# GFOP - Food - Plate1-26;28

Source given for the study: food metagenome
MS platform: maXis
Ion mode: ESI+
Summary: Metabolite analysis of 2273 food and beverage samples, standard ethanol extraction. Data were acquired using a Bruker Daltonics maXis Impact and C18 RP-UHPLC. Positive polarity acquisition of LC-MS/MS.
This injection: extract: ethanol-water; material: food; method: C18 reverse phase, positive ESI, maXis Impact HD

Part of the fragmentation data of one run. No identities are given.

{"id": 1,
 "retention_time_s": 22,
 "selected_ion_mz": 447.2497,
 "productMz": [119.0490, 123.0444, 147.0439, 165.0546, 166.0573, 224.1282, 225.1314],
 "i": [3, 9, 7, 41, 4, 100, 11]}

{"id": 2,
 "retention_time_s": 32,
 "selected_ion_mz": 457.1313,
 "productMz": [180.0882, 317.0858, 325.0879, 411.1234, 455.1190, 457.1314],
 "i": [4, 6, 4, 11, 7, 100]}

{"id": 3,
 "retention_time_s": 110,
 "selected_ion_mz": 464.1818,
 "productMz": [131.0838, 137.0638, 161.0962, 175.1112, 187.1123, 189.0908, 193.0890, 201.1310, 203.0527, 203.1058, 217.1224, 229.1196, 247.1317, 265.1436, 266.1487, 287.1202, 303.0852, 321.1020, 339.1128, 449.1744],
 "i": [16, 15, 15, 17, 31, 27, 27, 19, 18, 21, 18, 29, 43, 100, 20, 20, 21, 31, 67, 49]}

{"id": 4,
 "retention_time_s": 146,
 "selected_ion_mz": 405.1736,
 "productMz": [116.0690, 165.0560, 202.1077, 403.1570, 405.1734],
 "i": [6, 6, 5, 21, 100]}

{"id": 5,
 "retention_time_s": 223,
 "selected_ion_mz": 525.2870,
 "productMz": [127.0411, 136.0602, 147.0436, 158.1179, 184.0731, 219.1012, 265.1086, 362.1822, 523.2164, 525.2888],
 "i": [4, 4, 4, 10, 10, 9, 4, 5, 6, 100]}

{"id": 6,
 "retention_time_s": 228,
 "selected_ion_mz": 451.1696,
 "productMz": [287.1253, 288.1289, 289.1310, 449.1788],
 "i": [100, 15, 3, 28]}

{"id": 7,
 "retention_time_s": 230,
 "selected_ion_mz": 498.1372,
 "productMz": [129.0565, 130.0636, 133.1039, 137.0959, 144.0800, 169.0477, 172.0753, 173.0783, 190.0877, 201.0392, 211.1006, 214.0484, 214.0839, 232.1010, 240.1029, 256.0972, 292.1356, 314.1052, 316.0782, 342.0949, 358.0888, 433.1854, 453.2086, 495.1855, 496.1950, 498.1370],
 "i": [5, 23, 3, 4, 5, 10, 28, 4, 10, 3, 2, 9, 3, 8, 3, 6, 3, 3, 3, 3, 9, 3, 4, 5, 3, 100]}

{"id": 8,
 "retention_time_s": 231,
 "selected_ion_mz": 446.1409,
 "productMz": [358.0897, 446.1421],
 "i": [5, 100]}

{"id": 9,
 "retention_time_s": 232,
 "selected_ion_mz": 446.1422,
 "productMz": [207.0642, 446.1409],
 "i": [3, 100]}

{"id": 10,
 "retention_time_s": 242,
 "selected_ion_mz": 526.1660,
 "productMz": [127.0406, 135.1195, 147.1186, 177.0877, 214.0467, 227.0580, 267.1180, 283.1510, 284.1531, 289.0497, 358.0898, 359.0907, 523.2673, 524.2795, 526.1694],
 "i": [3, 3, 3, 3, 5, 3, 5, 21, 5, 3, 9, 3, 3, 3, 100]}

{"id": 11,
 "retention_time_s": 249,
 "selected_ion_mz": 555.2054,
 "productMz": [184.0733, 249.1067, 317.0802, 331.0994, 391.1154, 493.2345, 495.1864, 553.2238, 555.2035],
 "i": [7, 6, 5, 16, 7, 6, 5, 11, 100]}

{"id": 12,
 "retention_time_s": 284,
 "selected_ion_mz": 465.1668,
 "productMz": [84.0458, 129.0652, 130.0496, 131.0513, 145.0607, 153.0664, 155.0815, 177.0332, 181.0607, 189.0330, 199.0707, 211.0715, 231.0433, 236.9682, 247.0411, 249.9983, 250.9832, 251.0184, 257.0749, 264.9985, 265.9936, 279.0146, 281.0291, 293.0298, 305.0312, 319.0805, 347.0740, 349.0923],
 "i": [41, 15, 100, 7, 35, 13, 18, 17, 8, 6, 36, 12, 12, 9, 8, 7, 7, 6, 13, 7, 7, 16, 9, 8, 7, 7, 9, 15]}

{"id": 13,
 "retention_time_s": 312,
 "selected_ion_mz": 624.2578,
 "productMz": [393.9690, 455.9874, 475.9926, 477.9887, 540.0051, 558.0152, 622.0279],
 "i": [3, 2, 2, 4, 12, 4, 100]}

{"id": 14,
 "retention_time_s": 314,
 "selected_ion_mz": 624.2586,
 "productMz": [393.9688, 475.9930, 477.9882, 540.0052, 558.0164, 622.0278],
 "i": [2, 2, 4, 11, 4, 100]}

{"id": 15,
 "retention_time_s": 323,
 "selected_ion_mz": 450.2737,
 "productMz": [81.0350, 121.0642, 131.0833, 133.0971, 184.1120, 195.1380, 196.1379, 217.1164, 226.1182, 235.1255, 236.1253, 317.2466, 349.2376, 351.2483, 352.2626, 375.2495, 391.2498, 393.2611, 394.2661],
 "i": [10, 10, 8, 8, 11, 100, 9, 11, 11, 14, 8, 9, 13, 98, 10, 51, 12, 69, 9]}

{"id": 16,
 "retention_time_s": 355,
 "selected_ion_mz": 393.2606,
 "productMz": [107.0888, 296.2554, 333.2413, 391.2469, 393.2596],
 "i": [5, 8, 6, 5, 100]}

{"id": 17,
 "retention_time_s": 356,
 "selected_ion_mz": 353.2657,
 "productMz": [104.0705, 135.1196, 151.1064, 254.2448, 336.2869, 353.2661],
 "i": [13, 6, 6, 10, 8, 100]}

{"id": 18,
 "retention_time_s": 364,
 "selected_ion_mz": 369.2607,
 "productMz": [95.0875, 107.0862, 210.2215, 211.2243, 256.2647, 263.1338, 272.2592, 369.2607],
 "i": [4, 4, 23, 10, 7, 5, 6, 100]}

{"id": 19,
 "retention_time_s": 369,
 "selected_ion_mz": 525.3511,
 "productMz": [84.0460, 93.0717, 95.0846, 107.0863, 109.1014, 114.0544, 121.1013, 123.1123, 130.0223, 130.0501, 135.1158, 137.1314, 142.0485, 149.1353, 163.1471, 168.0660, 171.0753, 219.2108, 220.2127, 236.2381, 274.2515, 319.2729, 320.2780, 348.2520, 365.2799, 366.2817, 367.2844, 523.3290],
 "i": [6, 4, 2, 3, 2, 10, 8, 2, 2, 26, 12, 4, 25, 8, 2, 11, 3, 15, 3, 4, 4, 14, 4, 6, 100, 29, 3, 6]}

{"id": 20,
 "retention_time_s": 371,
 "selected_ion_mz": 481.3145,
 "productMz": [160.0781, 379.2823, 380.2832, 395.2023, 403.2799, 404.2899, 421.2895, 437.2874, 464.3470, 479.2589, 479.3029, 481.3120],
 "i": [3, 10, 3, 3, 7, 3, 6, 2, 2, 2, 2, 100]}

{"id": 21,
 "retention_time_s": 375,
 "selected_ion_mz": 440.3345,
 "productMz": [146.0782, 183.0883, 228.1233, 229.1239, 265.1481, 280.2629, 281.2685, 282.2431, 283.1606, 320.2939, 321.2993, 323.1843, 362.3036, 364.2871, 377.2629, 378.2715, 379.2767, 380.3141, 422.3250, 423.3207, 424.3019, 437.1922, 437.2855, 438.1952, 438.2853, 438.3533],
 "i": [9, 9, 16, 5, 5, 100, 24, 8, 5, 37, 11, 9, 12, 5, 8, 5, 7, 5, 25, 10, 5, 47, 36, 47, 22, 5]}

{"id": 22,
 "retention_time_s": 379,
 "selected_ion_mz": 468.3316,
 "productMz": [95.0862, 121.1021, 135.1178, 262.2520, 263.2553, 308.2581, 309.2614, 310.2678],
 "i": [3, 2, 3, 17, 4, 100, 21, 3]}

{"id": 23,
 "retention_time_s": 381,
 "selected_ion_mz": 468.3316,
 "productMz": [95.0855, 121.1011, 128.0691, 135.1176, 136.0621, 160.0740, 262.2526, 263.2569, 308.2578, 309.2612, 310.2698],
 "i": [4, 3, 3, 3, 5, 2, 20, 5, 100, 20, 4]}

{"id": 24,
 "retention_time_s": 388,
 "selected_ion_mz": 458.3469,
 "productMz": [98.0603, 212.2370, 280.2635, 281.2667, 298.2735, 299.2768, 458.3470],
 "i": [7, 6, 11, 2, 100, 19, 5]}

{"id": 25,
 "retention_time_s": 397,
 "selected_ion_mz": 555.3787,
 "productMz": [160.0756, 161.0788, 236.2367, 237.2403, 248.2369, 395.3050, 396.3078, 408.3118, 409.3148, 555.3773],
 "i": [100, 11, 7, 3, 4, 36, 11, 11, 2, 13]}

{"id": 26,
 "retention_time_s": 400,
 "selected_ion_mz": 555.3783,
 "productMz": [160.0755, 161.0789, 236.2349, 248.2380, 348.2846, 366.2759, 390.3003, 395.3053, 396.3093, 397.3134, 408.3112, 534.4294, 555.3777],
 "i": [100, 15, 8, 5, 2, 2, 2, 27, 13, 3, 8, 3, 13]}

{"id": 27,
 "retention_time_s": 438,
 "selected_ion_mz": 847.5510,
 "productMz": [182.0544, 195.0626, 196.0677, 214.0443, 266.1479, 267.1518, 295.1503, 296.1545, 298.1371, 307.1508, 308.1542, 322.2346, 333.2392, 347.1818, 348.1862, 373.2492, 375.2484, 417.2607, 418.2658, 435.2705, 436.2742, 437.2788, 450.2580],
 "i": [22, 10, 2, 10, 20, 3, 17, 2, 4, 50, 9, 2, 3, 16, 4, 3, 2, 23, 10, 100, 25, 4, 3]}

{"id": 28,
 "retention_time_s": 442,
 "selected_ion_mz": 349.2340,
 "productMz": [98.9754, 145.1004, 208.2058, 248.2320, 349.2349],
 "i": [8, 5, 18, 5, 100]}

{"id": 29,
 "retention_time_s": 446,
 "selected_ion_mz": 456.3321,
 "productMz": [136.0615, 137.0637, 456.3321],
 "i": [87, 6, 100]}

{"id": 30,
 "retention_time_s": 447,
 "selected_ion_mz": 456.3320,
 "productMz": [136.0614, 137.0631, 456.3317],
 "i": [100, 5, 95]}

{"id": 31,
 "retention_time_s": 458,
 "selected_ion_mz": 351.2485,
 "productMz": [95.0859, 98.9754, 109.1000, 116.9845, 121.1005, 134.9955, 143.0023, 153.0040, 172.1107, 188.1102, 189.1300, 193.1174, 307.1903, 319.1927, 351.2477],
 "i": [2, 12, 2, 7, 2, 3, 2, 2, 4, 2, 2, 5, 3, 2, 100]}

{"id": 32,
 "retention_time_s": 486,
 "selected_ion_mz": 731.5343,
 "productMz": [375.2462, 376.2490, 377.2616, 378.2653, 379.2694, 403.2769, 603.5290],
 "i": [38, 11, 100, 24, 3, 3, 3]}

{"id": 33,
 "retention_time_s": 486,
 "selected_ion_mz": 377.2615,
 "productMz": [79.0598, 81.0698, 93.0686, 95.0857, 107.0840, 109.1016, 119.0838, 121.0995, 131.0854, 133.0986, 135.1146, 147.1133, 189.1189, 375.2487, 377.2614],
 "i": [6, 9, 9, 17, 10, 12, 8, 12, 10, 5, 17, 12, 5, 33, 100]}

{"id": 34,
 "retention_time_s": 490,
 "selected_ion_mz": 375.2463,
 "productMz": [79.0532, 83.0864, 95.0853, 97.1010, 109.1001, 113.0602, 123.1153, 125.0219, 131.0830, 281.2810, 375.2455],
 "i": [4, 5, 16, 6, 14, 8, 7, 6, 7, 5, 100]}

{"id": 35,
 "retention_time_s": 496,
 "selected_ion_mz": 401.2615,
 "productMz": [79.0542, 95.0863, 121.0982, 125.0201, 133.0990, 135.1162, 140.1063, 170.0793, 311.2925, 358.3065, 401.2607],
 "i": [1, 3, 3, 3, 2, 2, 3, 3, 3, 3, 100]}

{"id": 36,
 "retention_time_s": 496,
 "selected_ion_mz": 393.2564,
 "productMz": [95.0853, 109.0999, 119.0846, 122.0582, 124.0374, 126.0541, 134.0602, 135.0663, 136.0737, 140.0696, 142.0486, 150.0909, 152.0689, 154.0835, 162.0914, 290.2063, 319.2594, 332.2921, 333.2350, 333.2951, 334.2393, 342.2747, 343.2776, 357.2067, 360.2857, 361.2871, 362.2942, 393.2564],
 "i": [2, 2, 2, 5, 4, 1, 2, 1, 4, 2, 2, 2, 5, 1, 1, 1, 1, 4, 9, 1, 2, 20, 6, 1, 35, 8, 1, 100]}

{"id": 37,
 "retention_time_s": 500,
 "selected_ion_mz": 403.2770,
 "productMz": [79.0547, 93.0697, 95.0867, 97.1014, 107.0853, 109.1000, 116.9842, 121.0619, 121.0997, 123.1153, 135.1157, 138.0892, 149.1300, 163.1475, 166.0825, 178.0867, 341.2387, 401.2616, 403.2754],
 "i": [2, 4, 4, 3, 3, 3, 2, 3, 8, 4, 4, 3, 4, 2, 2, 5, 3, 100, 35]}

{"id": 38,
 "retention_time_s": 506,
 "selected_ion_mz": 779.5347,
 "productMz": [184.0713, 398.2536, 401.2621, 402.2655, 403.2682],
 "i": [10, 3, 100, 26, 4]}

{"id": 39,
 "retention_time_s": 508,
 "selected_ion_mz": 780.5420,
 "productMz": [184.0712, 185.0743, 401.2618, 402.2648, 405.2924, 406.2977, 780.5444],
 "i": [100, 6, 55, 11, 12, 2, 10]}

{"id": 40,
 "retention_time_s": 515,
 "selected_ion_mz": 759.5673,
 "productMz": [379.2782, 380.2816, 403.2781, 404.2815, 405.2849],
 "i": [31, 7, 100, 26, 4]}

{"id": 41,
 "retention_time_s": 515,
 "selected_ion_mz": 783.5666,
 "productMz": [184.0714, 403.2778, 404.2812, 405.2846],
 "i": [14, 100, 26, 4]}

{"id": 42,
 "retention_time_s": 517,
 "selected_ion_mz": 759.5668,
 "productMz": [133.1005, 149.1320, 184.0716, 210.1255, 219.1294, 285.2546, 303.2652, 304.2720, 321.2745, 322.2806, 359.2216, 377.2605, 378.2686, 379.2793, 380.2823, 400.2684, 400.7715, 403.2777, 404.2812, 405.2843, 573.4850],
 "i": [2, 2, 22, 5, 8, 3, 19, 3, 8, 2, 2, 12, 4, 9, 3, 19, 11, 100, 25, 3, 2]}

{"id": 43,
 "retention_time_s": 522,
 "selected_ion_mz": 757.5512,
 "productMz": [125.0198, 184.0718, 377.2626, 378.2660, 379.2689, 399.2466, 400.2505, 403.2780, 404.2816, 405.2892],
 "i": [3, 3, 100, 28, 4, 4, 5, 81, 20, 6]}

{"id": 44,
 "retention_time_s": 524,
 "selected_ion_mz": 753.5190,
 "productMz": [125.0194, 377.2624, 378.2659, 379.2692, 395.2723, 396.2766, 399.2462, 400.2498, 401.2592, 403.2776, 404.2811],
 "i": [2, 100, 21, 3, 5, 4, 35, 9, 2, 49, 6]}

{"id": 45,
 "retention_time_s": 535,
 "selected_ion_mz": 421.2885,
 "productMz": [361.2666, 362.2653, 421.2879],
 "i": [7, 2, 100]}

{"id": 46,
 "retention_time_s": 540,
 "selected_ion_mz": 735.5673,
 "productMz": [95.0855, 109.1013, 111.1174, 121.0999, 123.1162, 135.1147, 137.1301, 149.1311, 151.1476, 163.1462, 193.1947, 207.2086, 247.2385, 289.2854, 290.2882, 306.2762, 307.2966, 308.2986, 349.3058, 367.3177, 368.3191, 375.2469, 376.2500, 377.2548, 379.2781, 380.2817, 381.2884, 599.4963],
 "i": [5, 6, 3, 9, 5, 12, 4, 9, 3, 4, 3, 3, 3, 27, 4, 10, 14, 4, 7, 21, 5, 45, 39, 8, 100, 43, 9, 4]}

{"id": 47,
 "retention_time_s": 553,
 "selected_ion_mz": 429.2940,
 "productMz": [141.0903, 429.2943],
 "i": [6, 100]}

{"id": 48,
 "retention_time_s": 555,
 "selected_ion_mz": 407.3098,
 "productMz": [131.0824, 149.1314, 405.2925, 407.3107],
 "i": [4, 5, 20, 100]}

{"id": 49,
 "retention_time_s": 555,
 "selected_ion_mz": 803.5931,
 "productMz": [277.2494, 359.2518, 403.2780, 404.2825, 405.2936, 406.2971, 407.3091, 408.3139, 419.2727, 420.2768, 421.2790, 423.3045, 424.3084],
 "i": [4, 5, 7, 3, 20, 5, 26, 6, 100, 25, 4, 10, 3]}

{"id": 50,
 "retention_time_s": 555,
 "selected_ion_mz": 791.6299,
 "productMz": [184.0719, 393.2942, 394.2975, 403.2790, 404.2820, 405.2940, 406.2971, 407.3091, 408.3134, 409.3173, 419.2742, 420.2784, 423.3039, 603.5309, 604.5326],
 "i": [8, 26, 6, 7, 8, 96, 35, 100, 23, 4, 22, 6, 7, 4, 2]}

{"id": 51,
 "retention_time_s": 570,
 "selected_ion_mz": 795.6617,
 "productMz": [184.0721, 405.2925, 407.3099, 408.3133, 409.3257, 410.3293, 411.3298],
 "i": [3, 2, 23, 7, 100, 22, 3]}
